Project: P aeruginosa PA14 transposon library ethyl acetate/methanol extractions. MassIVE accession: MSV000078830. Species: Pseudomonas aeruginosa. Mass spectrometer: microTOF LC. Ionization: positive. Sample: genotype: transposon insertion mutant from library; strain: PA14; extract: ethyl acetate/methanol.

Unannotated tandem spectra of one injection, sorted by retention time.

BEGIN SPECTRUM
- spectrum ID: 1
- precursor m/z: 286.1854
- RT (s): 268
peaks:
[130.0650,8]
[145.0507,8]
[156.0800,9]
[158.0585,20]
[159.0681,50]
[160.0728,10]
[162.0543,16]
[171.0699,7]
[172.0758,32]
[174.0576,9]
[175.0614,8]
[176.0718,10]
[183.0679,28]
[184.0754,92]
[185.0823,25]
[186.0559,21]
[188.0748,6]
[198.0918,100]
[199.0977,26]
[212.1049,14]
[226.1237,14]
[240.1394,17]
END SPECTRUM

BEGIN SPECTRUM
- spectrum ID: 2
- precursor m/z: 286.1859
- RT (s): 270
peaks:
[146.0610,13]
[156.0793,7]
[158.0613,19]
[159.0674,47]
[160.0739,10]
[162.0560,19]
[172.0769,22]
[173.0793,12]
[174.0558,13]
[175.0627,8]
[176.0688,8]
[183.0689,30]
[184.0749,98]
[185.0820,28]
[186.0594,12]
[198.0923,100]
[199.0955,12]
[202.0848,8]
[212.1084,17]
[226.1260,8]
[240.1379,18]
[284.2044,7]
END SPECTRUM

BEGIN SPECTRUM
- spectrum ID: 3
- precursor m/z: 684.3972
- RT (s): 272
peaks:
[80.0024,5]
[136.0970,4]
[177.1196,6]
[229.1480,4]
[244.1682,3]
[270.1872,100]
[270.8674,2]
[271.1916,17]
[272.1993,31]
[274.2015,4]
[284.2126,3]
[334.7880,7]
[387.1913,8]
[397.1021,4]
[409.0644,4]
[497.2362,3]
[497.3357,7]
[541.3448,4]
END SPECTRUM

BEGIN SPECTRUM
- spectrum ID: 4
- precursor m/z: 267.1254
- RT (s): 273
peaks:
[130.0671,1]
[159.0684,20]
[167.0712,1]
[168.0816,7]
[172.0762,12]
[173.0852,1]
[183.0698,2]
[184.0771,100]
[185.0842,32]
[186.0919,9]
[198.0911,9]
END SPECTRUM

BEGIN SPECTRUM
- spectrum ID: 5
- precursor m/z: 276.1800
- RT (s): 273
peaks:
[146.0598,7]
[147.0672,7]
[148.0672,2]
[158.0582,2]
[159.0650,4]
[160.0709,11]
[161.0757,6]
[162.0764,1]
[172.0787,4]
[173.0784,7]
[174.0798,5]
[175.0628,38]
[176.0673,10]
[187.0931,2]
[188.0737,11]
[189.0738,4]
[198.0814,1]
[200.1050,3]
[202.0886,1]
[240.0819,1]
[273.2052,60]
[274.1888,100]
END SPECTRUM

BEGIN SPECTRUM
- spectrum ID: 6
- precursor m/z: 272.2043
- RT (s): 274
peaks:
[130.0652,1]
[145.0534,1]
[158.0617,2]
[159.0693,90]
[160.0735,11]
[168.0815,5]
[169.0835,1]
[172.0775,41]
[173.0822,10]
[174.0856,1]
[184.0773,43]
[185.0837,21]
[186.0904,9]
[198.0920,3]
[199.0962,1]
[200.1044,1]
[270.1870,60]
[272.2005,100]
END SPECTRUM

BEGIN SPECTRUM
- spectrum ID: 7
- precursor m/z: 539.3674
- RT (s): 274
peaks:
[185.0816,1]
[270.1871,100]
[271.1894,11]
[272.2021,38]
[273.2045,3]
END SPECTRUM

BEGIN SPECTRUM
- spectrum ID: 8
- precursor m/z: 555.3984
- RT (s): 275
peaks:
[159.0652,1]
[172.0764,1]
[270.1870,32]
[271.1875,6]
[272.2018,25]
[273.2048,5]
[284.2016,100]
[285.2060,17]
[286.2159,2]
[288.1985,4]
END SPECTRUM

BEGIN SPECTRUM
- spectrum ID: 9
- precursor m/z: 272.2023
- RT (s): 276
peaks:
[130.0658,2]
[145.0521,2]
[146.0595,1]
[158.0605,3]
[159.0694,100]
[160.0734,13]
[161.0777,1]
[168.0811,4]
[172.0772,51]
[173.0824,10]
[174.0860,1]
[184.0777,34]
[185.0830,15]
[186.0907,7]
[187.0937,1]
[198.0926,2]
[200.1076,1]
[270.1866,44]
END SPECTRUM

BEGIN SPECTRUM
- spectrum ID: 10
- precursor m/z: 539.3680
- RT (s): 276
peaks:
[172.0811,1]
[185.0827,1]
[186.0929,1]
[270.1871,100]
[271.1893,13]
[272.2014,87]
[273.2033,8]
END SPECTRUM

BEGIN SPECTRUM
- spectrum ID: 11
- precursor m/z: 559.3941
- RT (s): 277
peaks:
[172.0701,2]
[184.0661,2]
[185.0854,3]
[195.1144,2]
[211.0804,3]
[227.0976,2]
[237.0695,3]
[252.0494,3]
[270.1855,33]
[271.1868,5]
[272.2045,99]
[273.2076,35]
[274.2175,2]
[284.2013,11]
[285.2042,8]
[288.1959,100]
[289.2015,21]
[290.1920,3]
[360.1943,2]
[374.7756,2]
[498.2745,2]
[556.4207,2]
END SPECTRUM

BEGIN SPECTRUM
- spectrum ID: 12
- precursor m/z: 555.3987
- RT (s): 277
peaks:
[149.0939,5]
[160.0654,6]
[186.0936,4]
[200.1141,6]
[211.1431,5]
[240.0623,4]
[263.1381,10]
[270.1837,60]
[271.1808,9]
[272.2003,100]
[273.2068,20]
[284.2004,74]
[285.1978,10]
[288.1977,37]
[289.1951,5]
[293.0340,5]
[304.0173,6]
[355.0642,6]
[356.0378,4]
[419.1165,6]
[427.2855,5]
[497.2080,5]
END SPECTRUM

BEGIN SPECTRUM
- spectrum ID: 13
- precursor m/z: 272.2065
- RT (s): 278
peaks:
[130.0659,1]
[146.0612,1]
[158.0594,1]
[159.0693,44]
[160.0732,5]
[161.0759,1]
[168.0791,2]
[172.0777,17]
[173.0815,3]
[174.0860,1]
[175.0631,2]
[184.0769,14]
[185.0833,6]
[186.0882,3]
[187.0972,1]
[188.0728,1]
[198.0900,1]
[270.1871,16]
[272.2025,100]
END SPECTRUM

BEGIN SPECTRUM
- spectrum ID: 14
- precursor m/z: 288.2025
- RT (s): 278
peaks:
[116.0503,1]
[130.0671,1]
[144.0453,5]
[158.0602,10]
[159.0685,100]
[160.0723,7]
[162.0550,22]
[163.0585,3]
[172.0772,24]
[173.0820,9]
[175.0632,5]
[176.0711,3]
[186.0918,23]
[187.0950,5]
[188.0717,2]
[200.1046,3]
[214.1243,2]
[228.1427,1]
[242.1557,2]
[270.1887,7]
[286.1836,1]
END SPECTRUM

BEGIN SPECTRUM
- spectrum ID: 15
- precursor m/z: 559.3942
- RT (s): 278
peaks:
[139.1403,4]
[147.0772,3]
[207.0530,3]
[208.1366,3]
[228.9262,6]
[260.1687,5]
[270.1868,21]
[272.2021,65]
[273.2062,23]
[275.1946,4]
[286.1909,4]
[287.1398,4]
[288.1980,100]
[289.2020,17]
[290.2078,3]
[324.2478,3]
[360.1931,6]
[392.1741,3]
[400.2049,3]
[401.2419,4]
[414.1336,3]
[419.2339,3]
END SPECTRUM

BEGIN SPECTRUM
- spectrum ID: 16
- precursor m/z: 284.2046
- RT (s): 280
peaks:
[130.0709,13]
[132.0527,12]
[146.0644,16]
[147.0671,14]
[158.0662,7]
[159.0672,54]
[160.0701,17]
[166.0581,8]
[172.0713,17]
[173.0827,8]
[174.0579,6]
[175.0620,19]
[184.0709,27]
[185.0839,19]
[186.0556,21]
[198.0930,27]
[199.0874,6]
[200.1053,22]
[202.0877,8]
[226.0517,12]
[239.0658,8]
[284.2011,100]
END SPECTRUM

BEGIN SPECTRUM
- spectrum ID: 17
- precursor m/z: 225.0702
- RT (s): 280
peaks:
[97.9755,3]
[109.0676,4]
[130.0461,5]
[153.0585,6]
[159.9711,3]
[172.0665,4]
[179.0606,100]
[180.0692,62]
[181.0712,6]
[183.0556,4]
[184.0574,3]
[197.0690,5]
[198.0725,6]
[207.0546,22]
[209.0572,4]
[212.0538,3]
[225.0711,5]
END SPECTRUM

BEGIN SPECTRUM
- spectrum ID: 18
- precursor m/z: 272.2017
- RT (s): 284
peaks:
[130.0632,1]
[146.0590,3]
[147.0661,3]
[158.0580,2]
[159.0679,50]
[160.0715,5]
[168.0790,1]
[172.0756,25]
[173.0807,4]
[174.0663,1]
[175.0630,9]
[184.0755,25]
[185.0805,19]
[186.0590,12]
[188.0714,4]
[198.0898,3]
[200.0707,2]
[202.0849,2]
[207.0527,1]
[213.0804,1]
[270.1842,20]
[272.2003,100]
END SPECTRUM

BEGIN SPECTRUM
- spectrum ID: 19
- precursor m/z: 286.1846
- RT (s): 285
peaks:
[146.0600,20]
[147.0676,11]
[148.0681,6]
[158.0640,7]
[159.0678,88]
[160.0707,9]
[162.0496,7]
[168.0764,7]
[172.0756,15]
[174.0529,11]
[175.0616,77]
[176.0682,13]
[184.0755,13]
[185.0831,11]
[186.0612,14]
[187.0652,8]
[188.0714,19]
[198.0938,16]
[200.0676,6]
[202.0884,9]
[284.2017,100]
[286.1813,98]
END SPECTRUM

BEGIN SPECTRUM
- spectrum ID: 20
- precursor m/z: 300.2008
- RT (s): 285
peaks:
[104.0477,23]
[132.0379,26]
[145.0510,26]
[159.0655,67]
[160.0719,42]
[162.0577,27]
[172.0735,41]
[173.0962,27]
[175.0621,61]
[183.0674,70]
[184.0766,84]
[185.0798,20]
[186.0551,21]
[196.0858,23]
[197.0778,20]
[198.0972,100]
[200.0636,32]
[201.0798,22]
[207.0986,22]
[226.1111,30]
[254.1552,21]
[298.2188,72]
END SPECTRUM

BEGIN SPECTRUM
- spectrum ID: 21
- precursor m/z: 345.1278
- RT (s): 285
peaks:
[105.0383,23]
[185.0963,8]
[194.0869,26]
[195.0946,14]
[221.0578,7]
[222.0815,24]
[226.0651,10]
[237.1182,7]
[240.0917,36]
[240.2398,7]
[245.1750,7]
[269.1130,7]
[283.0852,7]
[295.1472,8]
[298.1093,100]
[299.1162,39]
[300.1231,9]
[302.1084,8]
[312.0881,8]
[327.1145,27]
[330.1049,36]
[345.1248,9]
END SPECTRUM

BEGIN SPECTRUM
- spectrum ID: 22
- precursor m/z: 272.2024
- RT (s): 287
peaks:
[130.0628,1]
[131.0657,2]
[158.0599,3]
[159.0669,23]
[160.0736,4]
[167.0699,1]
[168.0853,3]
[172.0770,19]
[173.0822,4]
[174.0877,2]
[175.0617,11]
[176.0725,3]
[184.0741,18]
[185.0804,15]
[186.0592,10]
[187.0673,3]
[188.0679,4]
[198.0903,2]
[199.0963,2]
[200.0961,2]
[270.1861,29]
[272.2005,100]
END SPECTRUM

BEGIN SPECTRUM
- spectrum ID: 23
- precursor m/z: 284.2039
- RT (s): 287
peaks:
[146.0585,4]
[147.0670,2]
[158.0597,3]
[159.0674,26]
[160.0720,4]
[168.0786,7]
[170.0651,3]
[172.0779,16]
[173.0779,7]
[175.0622,13]
[182.0909,2]
[184.0772,30]
[185.0814,18]
[186.0827,10]
[188.0709,5]
[192.0635,2]
[198.0940,5]
[199.0935,4]
[200.0932,2]
[201.0938,2]
[238.1107,2]
[284.2000,100]
END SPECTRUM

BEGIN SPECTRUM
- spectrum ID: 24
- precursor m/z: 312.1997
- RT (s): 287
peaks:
[95.0513,6]
[116.0487,11]
[156.0758,13]
[158.0559,5]
[159.0634,18]
[162.0538,8]
[172.0682,9]
[173.0879,10]
[183.0695,7]
[184.0750,100]
[185.0816,27]
[189.0719,6]
[196.0758,10]
[198.0903,13]
[200.0992,11]
[209.0730,5]
[210.0905,7]
[224.0981,15]
[228.1456,8]
[238.1265,10]
[239.0952,6]
[267.1024,7]
END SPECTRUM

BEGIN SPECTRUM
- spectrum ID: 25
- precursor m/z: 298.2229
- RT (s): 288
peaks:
[130.0658,1]
[145.0530,2]
[146.0583,1]
[158.0615,2]
[159.0688,41]
[160.0733,6]
[172.0762,37]
[173.0816,9]
[174.0832,1]
[183.0675,1]
[184.0754,3]
[185.0834,1]
[186.0903,3]
[196.0754,1]
[198.0918,3]
[199.0979,1]
[200.1047,1]
[210.0916,1]
[211.0950,1]
[212.1066,1]
[296.2014,5]
[298.2192,100]
END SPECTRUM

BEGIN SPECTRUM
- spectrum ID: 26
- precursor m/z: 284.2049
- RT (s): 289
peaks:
[145.0498,1]
[147.0625,1]
[158.0580,2]
[159.0658,20]
[160.0735,1]
[168.0807,6]
[170.0600,2]
[172.0771,9]
[173.0771,5]
[174.0615,2]
[175.0634,6]
[184.0746,54]
[185.0811,32]
[186.0900,8]
[187.0874,2]
[188.0705,2]
[192.0722,1]
[198.0909,5]
[199.0976,1]
[242.1502,1]
[266.1966,1]
[284.2015,100]
END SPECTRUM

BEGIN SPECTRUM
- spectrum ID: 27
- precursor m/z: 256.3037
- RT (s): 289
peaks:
[115.0586,63]
[130.0677,28]
[146.0583,28]
[159.0594,41]
[175.0630,95]
[176.0690,33]
[184.0744,42]
[186.0535,100]
[189.7735,33]
[201.0786,40]
[202.0933,31]
[216.9544,33]
END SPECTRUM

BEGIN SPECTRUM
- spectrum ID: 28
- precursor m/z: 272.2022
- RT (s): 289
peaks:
[131.0655,2]
[135.0652,2]
[144.0777,2]
[147.0673,2]
[148.0680,2]
[158.0601,3]
[159.0688,38]
[160.0706,2]
[168.0811,3]
[172.0766,20]
[173.0860,2]
[175.0584,11]
[183.0709,3]
[184.0757,27]
[185.0824,12]
[186.0765,2]
[187.0695,2]
[188.0705,4]
[189.0750,2]
[212.1092,3]
[270.1852,37]
[272.2012,100]
END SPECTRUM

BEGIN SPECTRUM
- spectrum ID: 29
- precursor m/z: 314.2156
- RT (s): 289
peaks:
[158.0619,11]
[159.0677,48]
[160.0740,9]
[162.0551,6]
[172.0759,36]
[173.0814,8]
[174.0560,4]
[175.0636,6]
[176.0689,9]
[183.0719,5]
[184.0754,15]
[185.0837,4]
[186.0928,6]
[188.0732,4]
[198.0919,13]
[202.0859,4]
[210.0978,6]
[212.1058,8]
[216.1035,6]
[230.1192,4]
[296.2016,14]
[314.2125,100]
END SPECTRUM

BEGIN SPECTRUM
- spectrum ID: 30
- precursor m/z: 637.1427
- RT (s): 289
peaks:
[139.1175,12]
[153.1254,10]
[157.1204,14]
[171.1377,14]
[175.0614,23]
[260.1652,64]
[261.1579,9]
[276.9341,53]
[289.0100,20]
[292.9392,10]
[294.9404,56]
[307.0212,11]
[333.9911,12]
[348.0179,9]
[378.9964,13]
[457.1054,11]
[459.1117,11]
[492.1153,13]
[534.0918,11]
[536.0798,100]
[537.0870,27]
[538.0911,18]
END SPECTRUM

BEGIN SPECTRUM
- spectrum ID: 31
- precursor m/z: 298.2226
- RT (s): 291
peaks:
[130.0646,2]
[145.0525,5]
[158.0594,2]
[159.0682,99]
[160.0724,14]
[172.0766,100]
[173.0817,19]
[174.0864,2]
[183.0704,6]
[184.0765,15]
[185.0820,6]
[186.0912,6]
[196.0768,4]
[197.0822,2]
[198.0909,9]
[199.0968,4]
[200.1050,4]
[210.0929,13]
[211.0976,4]
[212.1066,2]
[224.1069,3]
[296.2018,32]
END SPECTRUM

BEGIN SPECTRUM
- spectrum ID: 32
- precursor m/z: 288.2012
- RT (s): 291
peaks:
[133.0511,1]
[146.0570,3]
[147.0675,4]
[159.0696,4]
[172.0772,2]
[174.0545,1]
[175.0630,31]
[176.0670,4]
[186.0782,1]
[188.0710,6]
[189.0773,2]
[202.0867,1]
[286.2156,13]
[288.1974,100]
END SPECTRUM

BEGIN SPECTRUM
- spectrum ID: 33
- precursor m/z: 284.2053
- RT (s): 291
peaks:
[146.0583,2]
[147.0700,1]
[158.0599,3]
[159.0672,18]
[160.0778,1]
[162.0524,1]
[167.0717,1]
[168.0807,4]
[169.0867,1]
[172.0764,14]
[173.0832,3]
[175.0614,2]
[176.0690,1]
[183.0707,1]
[184.0750,38]
[185.0826,17]
[186.0880,6]
[187.0900,1]
[188.0673,1]
[198.0925,5]
[199.0947,2]
[284.2024,100]
END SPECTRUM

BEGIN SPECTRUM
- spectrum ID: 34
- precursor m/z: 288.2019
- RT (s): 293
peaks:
[130.0655,1]
[146.0596,3]
[147.0677,5]
[148.0713,1]
[159.0681,6]
[160.0712,1]
[162.0564,1]
[172.0759,3]
[173.0808,1]
[174.0566,1]
[175.0636,41]
[176.0661,4]
[188.0715,12]
[189.0775,2]
[190.0839,1]
[202.0872,1]
[286.2166,25]
[288.1977,100]
END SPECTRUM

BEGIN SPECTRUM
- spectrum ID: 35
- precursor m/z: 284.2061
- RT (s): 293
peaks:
[130.0678,1]
[146.0551,1]
[147.0652,1]
[158.0626,1]
[159.0683,27]
[160.0730,3]
[168.0799,6]
[169.0851,1]
[172.0760,23]
[173.0823,3]
[174.0536,1]
[175.0634,4]
[183.0704,1]
[184.0764,43]
[185.0840,22]
[186.0889,7]
[187.0973,1]
[188.0694,1]
[198.0957,3]
[199.0954,3]
[213.1131,1]
[284.2023,100]
END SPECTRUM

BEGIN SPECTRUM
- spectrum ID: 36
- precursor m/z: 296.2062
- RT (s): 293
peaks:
[145.0523,17]
[154.0634,4]
[155.0753,5]
[158.0571,10]
[159.0673,97]
[160.0716,15]
[168.0834,6]
[172.0770,88]
[173.0770,10]
[183.0681,23]
[184.0745,48]
[185.0827,13]
[196.0750,29]
[197.0837,18]
[198.0929,14]
[199.1018,4]
[210.0913,100]
[211.0982,32]
[212.1069,14]
[222.0920,4]
[224.1061,24]
[225.1110,9]
END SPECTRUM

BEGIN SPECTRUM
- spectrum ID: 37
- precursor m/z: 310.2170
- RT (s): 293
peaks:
[143.0696,5]
[158.0563,9]
[159.0676,79]
[160.0759,32]
[173.0844,5]
[176.0776,4]
[183.0663,10]
[184.0760,26]
[185.0790,8]
[186.0930,6]
[196.0733,14]
[197.0816,10]
[198.0913,11]
[199.0949,4]
[210.0909,26]
[211.0987,17]
[212.1091,40]
[224.1053,10]
[225.1195,10]
[238.1008,5]
[239.0912,4]
[310.2168,100]
END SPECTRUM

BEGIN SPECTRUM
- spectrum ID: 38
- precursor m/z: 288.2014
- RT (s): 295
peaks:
[146.0603,2]
[147.0685,5]
[159.0690,1]
[172.0764,1]
[173.0816,1]
[174.0536,1]
[175.0635,38]
[176.0681,6]
[188.0725,8]
[189.0760,2]
[190.0887,1]
[202.0832,2]
[286.2101,4]
[288.1988,100]
END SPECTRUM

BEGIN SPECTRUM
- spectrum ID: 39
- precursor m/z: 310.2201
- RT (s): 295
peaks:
[128.0622,6]
[144.0397,6]
[154.0612,6]
[159.0714,33]
[160.0800,19]
[161.0291,7]
[166.0665,6]
[168.0794,12]
[172.0729,26]
[183.0665,18]
[184.0764,57]
[185.0821,22]
[197.0760,6]
[198.0922,19]
[210.0982,21]
[211.0996,9]
[212.1127,13]
[224.1087,9]
[274.1384,8]
[275.0784,10]
[308.0539,7]
[310.2165,100]
END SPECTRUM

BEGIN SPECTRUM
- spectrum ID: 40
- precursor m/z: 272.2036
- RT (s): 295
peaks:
[142.0652,3]
[147.0676,4]
[159.0672,31]
[160.0732,15]
[168.0767,3]
[169.1444,3]
[170.0606,3]
[172.0767,31]
[173.0803,2]
[175.0609,16]
[176.0732,4]
[181.0776,4]
[184.0761,21]
[185.0847,11]
[186.0618,5]
[188.0816,3]
[198.0905,3]
[200.0691,4]
[202.1071,3]
[219.1058,3]
[270.1863,38]
[272.2018,100]
END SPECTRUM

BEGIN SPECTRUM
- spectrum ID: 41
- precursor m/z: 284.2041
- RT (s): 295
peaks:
[123.9483,9]
[146.0598,10]
[148.0761,11]
[159.0652,56]
[160.0714,12]
[163.1470,9]
[168.0858,10]
[172.0724,48]
[175.0652,79]
[184.0771,84]
[188.0716,16]
[189.0721,21]
[197.0781,11]
[198.0905,9]
[199.0627,10]
[201.0711,10]
[202.0846,10]
[221.1003,11]
[226.1285,9]
[236.1283,10]
[244.1783,10]
[284.2029,100]
END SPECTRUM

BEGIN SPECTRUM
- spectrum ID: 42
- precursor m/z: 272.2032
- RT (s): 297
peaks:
[117.0777,5]
[120.0411,4]
[130.0584,4]
[147.0672,5]
[148.8916,2]
[159.0658,42]
[160.0811,2]
[168.0824,3]
[169.0863,4]
[172.0738,37]
[173.0854,4]
[174.0706,3]
[175.0645,26]
[176.0694,3]
[184.0763,39]
[185.0846,20]
[186.0880,13]
[188.0726,13]
[198.0946,4]
[199.0965,7]
[270.1878,43]
[272.2003,100]
END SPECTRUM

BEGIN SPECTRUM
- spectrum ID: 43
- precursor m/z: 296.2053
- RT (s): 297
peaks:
[141.0642,8]
[145.0512,9]
[158.0628,11]
[159.0694,100]
[160.0776,8]
[172.0761,35]
[173.0808,17]
[175.1234,9]
[182.0825,12]
[183.0699,36]
[184.0835,21]
[185.0792,8]
[186.0887,15]
[193.1216,14]
[196.0736,11]
[198.0938,11]
[210.0952,11]
[211.0899,13]
[212.1058,15]
[221.1149,9]
[241.1335,9]
[296.2014,98]
END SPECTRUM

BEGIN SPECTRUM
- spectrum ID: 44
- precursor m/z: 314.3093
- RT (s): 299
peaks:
[86.0975,13]
[146.1199,23]
[159.0700,42]
[160.0774,32]
[161.0775,9]
[162.0543,22]
[170.0595,13]
[172.0720,18]
[174.0604,9]
[183.0701,13]
[184.0787,41]
[185.0844,12]
[186.0800,9]
[197.0832,7]
[198.0917,100]
[199.0974,31]
[200.0960,9]
[212.1056,20]
[226.1257,19]
[240.1412,10]
[261.1050,6]
[296.1986,9]
END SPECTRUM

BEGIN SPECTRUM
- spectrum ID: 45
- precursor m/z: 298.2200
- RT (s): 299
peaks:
[68.0568,3]
[104.0478,3]
[146.0634,3]
[159.0681,28]
[168.0785,3]
[172.0743,29]
[175.0632,14]
[177.0411,4]
[183.0710,9]
[184.0743,55]
[185.0825,15]
[186.0930,8]
[196.0801,7]
[197.0844,3]
[198.0903,12]
[210.0920,21]
[211.0983,14]
[212.1028,7]
[214.1218,4]
[224.1248,4]
[296.2014,47]
[298.2157,100]
END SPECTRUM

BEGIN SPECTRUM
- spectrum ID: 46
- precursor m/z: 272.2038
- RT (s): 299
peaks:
[93.0670,4]
[146.0641,7]
[147.0617,3]
[158.0574,3]
[159.0688,43]
[160.0739,10]
[166.0663,3]
[167.0699,3]
[172.0747,35]
[173.0764,12]
[174.9631,3]
[175.0624,21]
[184.0761,42]
[185.0809,16]
[186.0816,3]
[188.0741,11]
[198.0885,10]
[199.0964,4]
[260.1789,3]
[269.9910,5]
[270.1853,49]
[272.2011,100]
END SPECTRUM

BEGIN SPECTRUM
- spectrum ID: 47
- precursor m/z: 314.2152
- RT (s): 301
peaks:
[86.0940,9]
[130.0680,7]
[146.0611,7]
[159.0659,10]
[160.0786,19]
[162.0589,5]
[168.0767,5]
[172.0741,24]
[173.0797,7]
[174.0530,6]
[176.0733,7]
[183.0682,7]
[184.0767,30]
[185.0823,15]
[186.0605,7]
[188.0655,11]
[198.0940,37]
[199.0965,10]
[226.1223,7]
[311.2167,10]
[312.2275,20]
[314.2115,100]
END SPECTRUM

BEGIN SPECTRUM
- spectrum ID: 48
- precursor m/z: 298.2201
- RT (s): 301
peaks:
[145.0550,1]
[158.0601,1]
[159.0681,41]
[160.0724,3]
[162.0498,1]
[168.0820,3]
[170.0990,1]
[172.0760,17]
[173.0818,4]
[175.0629,3]
[184.0770,15]
[185.0824,15]
[186.0896,7]
[196.0802,2]
[198.0948,6]
[199.0985,4]
[200.1093,3]
[210.0896,5]
[211.0990,3]
[282.2069,1]
[296.1986,4]
[298.2169,100]
END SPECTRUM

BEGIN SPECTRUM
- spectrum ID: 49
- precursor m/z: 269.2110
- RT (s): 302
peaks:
[120.0412,9]
[130.0607,11]
[158.0583,10]
[159.0690,28]
[168.0775,19]
[172.0749,19]
[178.0370,7]
[181.0776,7]
[183.9710,8]
[184.0738,100]
[184.2218,5]
[185.0834,32]
[188.0742,6]
[198.0905,15]
[246.1143,6]
END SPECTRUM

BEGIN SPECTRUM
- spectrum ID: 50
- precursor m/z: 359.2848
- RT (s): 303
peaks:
[69.0701,13]
[79.0497,9]
[81.0723,7]
[82.0736,7]
[83.0880,13]
[93.0680,16]
[95.0868,22]
[97.0642,25]
[99.0699,7]
[101.0592,9]
[107.0813,13]
[109.1050,14]
[111.1141,19]
[112.0836,9]
[123.1122,6]
[135.1164,91]
[136.1118,6]
[153.1266,100]
[154.1322,17]
[171.1358,10]
[172.1420,31]
[294.2609,7]
END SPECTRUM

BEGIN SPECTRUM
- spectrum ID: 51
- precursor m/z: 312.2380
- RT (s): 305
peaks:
[130.0629,1]
[146.0600,1]
[158.0607,2]
[159.0689,59]
[160.0737,9]
[172.0767,38]
[173.0812,7]
[183.0687,2]
[184.0747,10]
[185.0828,4]
[186.0912,8]
[187.0945,2]
[198.0919,6]
[199.0991,2]
[200.1062,3]
[210.0927,3]
[212.1066,2]
[214.1227,1]
[224.1050,1]
[228.1378,1]
[310.2187,27]
[312.2341,100]
END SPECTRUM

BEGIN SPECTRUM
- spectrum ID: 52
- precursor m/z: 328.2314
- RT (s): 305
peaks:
[146.0623,8]
[158.0584,33]
[159.0660,69]
[160.0737,31]
[162.0549,21]
[172.0763,72]
[173.0859,14]
[175.0605,20]
[176.0753,10]
[184.0771,34]
[185.0865,15]
[186.0904,15]
[188.0713,19]
[198.0874,9]
[202.0858,25]
[210.0932,9]
[211.0978,8]
[216.1053,10]
[226.1282,9]
[244.1305,9]
[310.2184,14]
[328.2280,100]
END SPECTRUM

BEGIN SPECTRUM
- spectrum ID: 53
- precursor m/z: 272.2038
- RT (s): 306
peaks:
[130.0752,3]
[134.0672,4]
[159.0676,19]
[168.0823,3]
[171.9912,2]
[172.0750,21]
[173.0712,6]
[174.0489,3]
[175.0581,5]
[177.0348,4]
[184.0760,15]
[185.0844,6]
[186.0865,10]
[188.9843,2]
[191.0579,2]
[194.0651,2]
[198.0919,9]
[199.0964,2]
[270.1886,22]
[272.2022,100]
END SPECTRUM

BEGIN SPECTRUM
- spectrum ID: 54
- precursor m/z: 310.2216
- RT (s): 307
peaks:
[145.0531,3]
[156.0797,2]
[158.0587,3]
[159.0666,38]
[160.0745,7]
[168.0797,4]
[172.0760,45]
[173.0825,3]
[183.0699,9]
[184.0763,30]
[185.0824,15]
[186.0901,9]
[196.0760,12]
[197.0838,4]
[198.0921,12]
[199.0954,2]
[210.0921,20]
[211.0942,6]
[212.1090,4]
[224.1063,6]
[225.1098,2]
[310.2174,100]
END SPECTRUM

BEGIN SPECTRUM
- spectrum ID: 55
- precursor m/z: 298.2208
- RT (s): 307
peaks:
[130.0622,1]
[158.0587,1]
[159.0676,13]
[160.0726,1]
[167.0700,1]
[168.0813,5]
[169.0843,1]
[172.0765,10]
[173.0806,2]
[174.0803,1]
[183.0714,1]
[184.0759,37]
[185.0833,19]
[186.0897,7]
[187.0930,1]
[198.0896,5]
[199.0938,1]
[212.1087,1]
[228.1393,1]
[298.2178,100]
END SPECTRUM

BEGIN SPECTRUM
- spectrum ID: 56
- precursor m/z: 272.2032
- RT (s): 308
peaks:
[132.0820,4]
[133.0434,5]
[146.0509,5]
[147.0734,8]
[153.8712,3]
[156.0771,5]
[159.0689,53]
[160.0731,11]
[172.0770,22]
[173.0735,5]
[175.0624,9]
[176.0608,3]
[184.0771,45]
[185.0808,16]
[186.0572,9]
[187.0929,6]
[189.0720,6]
[190.8025,6]
[239.0855,4]
[255.0739,4]
[270.1847,48]
[272.1999,100]
END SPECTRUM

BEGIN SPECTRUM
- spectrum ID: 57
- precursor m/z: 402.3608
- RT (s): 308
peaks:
[141.1474,3]
[200.1321,3]
[283.1176,3]
[283.2618,100]
[284.2587,13]
[285.2667,7]
[286.1825,4]
[296.2984,4]
[309.0502,3]
[310.0931,4]
[402.3626,3]
END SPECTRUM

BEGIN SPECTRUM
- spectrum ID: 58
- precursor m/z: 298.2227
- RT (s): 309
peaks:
[130.0659,1]
[146.0580,1]
[158.0622,1]
[159.0697,41]
[160.0730,3]
[168.0805,4]
[172.0771,27]
[173.0831,4]
[184.0774,34]
[185.0835,15]
[186.0909,6]
[187.0948,1]
[198.0930,3]
[199.0969,1]
[212.1056,1]
[214.1248,1]
[228.1386,1]
[298.2191,100]
END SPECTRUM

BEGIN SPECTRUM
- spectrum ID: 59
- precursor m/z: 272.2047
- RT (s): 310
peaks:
[91.0550,9]
[120.0432,7]
[128.0477,11]
[159.0674,89]
[160.0760,20]
[168.0849,8]
[172.0759,100]
[173.0812,26]
[174.0537,12]
[175.0611,41]
[184.0754,58]
[185.0827,42]
[186.0885,30]
[188.0654,9]
[191.0579,7]
[198.0905,16]
[199.0965,9]
[200.1051,11]
[212.1003,14]
[270.1840,83]
END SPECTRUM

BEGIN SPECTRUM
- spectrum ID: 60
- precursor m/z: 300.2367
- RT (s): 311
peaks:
[130.0608,1]
[159.0675,31]
[160.0728,4]
[161.0711,1]
[168.0797,2]
[172.0763,19]
[173.0807,7]
[174.0949,1]
[175.0669,1]
[176.0701,1]
[184.0773,16]
[185.0836,8]
[186.0900,5]
[187.0966,1]
[188.0771,1]
[198.0900,1]
[214.1060,1]
[227.9534,1]
[242.1527,1]
[259.0598,1]
[298.2166,32]
[300.2333,100]
END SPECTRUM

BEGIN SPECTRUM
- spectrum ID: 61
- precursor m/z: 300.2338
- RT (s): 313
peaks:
[65.9543,3]
[145.0359,3]
[146.0586,3]
[159.0690,32]
[160.0671,2]
[172.0744,24]
[173.0912,3]
[174.0201,3]
[174.0874,5]
[175.0559,4]
[184.0772,25]
[185.0830,14]
[186.1017,4]
[187.0651,3]
[188.0742,4]
[198.1012,3]
[199.0965,2]
[200.0740,3]
[201.0710,2]
[270.1950,4]
[298.2170,61]
[300.2327,100]
END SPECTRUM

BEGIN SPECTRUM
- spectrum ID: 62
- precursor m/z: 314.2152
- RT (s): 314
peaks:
[108.0847,4]
[146.0622,15]
[150.0371,4]
[158.0502,3]
[159.0695,9]
[170.0990,3]
[172.0751,17]
[174.0731,4]
[175.0646,33]
[176.0694,3]
[184.0747,11]
[186.0600,10]
[188.0721,16]
[189.0762,9]
[212.0884,3]
[214.0932,6]
[216.0919,3]
[228.1458,3]
[244.1284,3]
[265.1063,3]
[312.2266,27]
[314.2123,100]
END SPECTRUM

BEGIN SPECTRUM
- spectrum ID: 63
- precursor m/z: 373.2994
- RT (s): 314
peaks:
[83.0932,10]
[95.0824,12]
[97.1005,12]
[121.1050,9]
[135.1173,27]
[136.1194,8]
[149.1328,26]
[153.1245,19]
[154.1244,8]
[167.0371,7]
[167.1448,12]
[177.0094,14]
[185.1486,13]
[237.2363,10]
[259.1211,9]
[261.3009,9]
[277.1330,11]
[283.2663,100]
[284.2636,18]
[285.2776,9]
[311.3066,8]
[328.0811,9]
END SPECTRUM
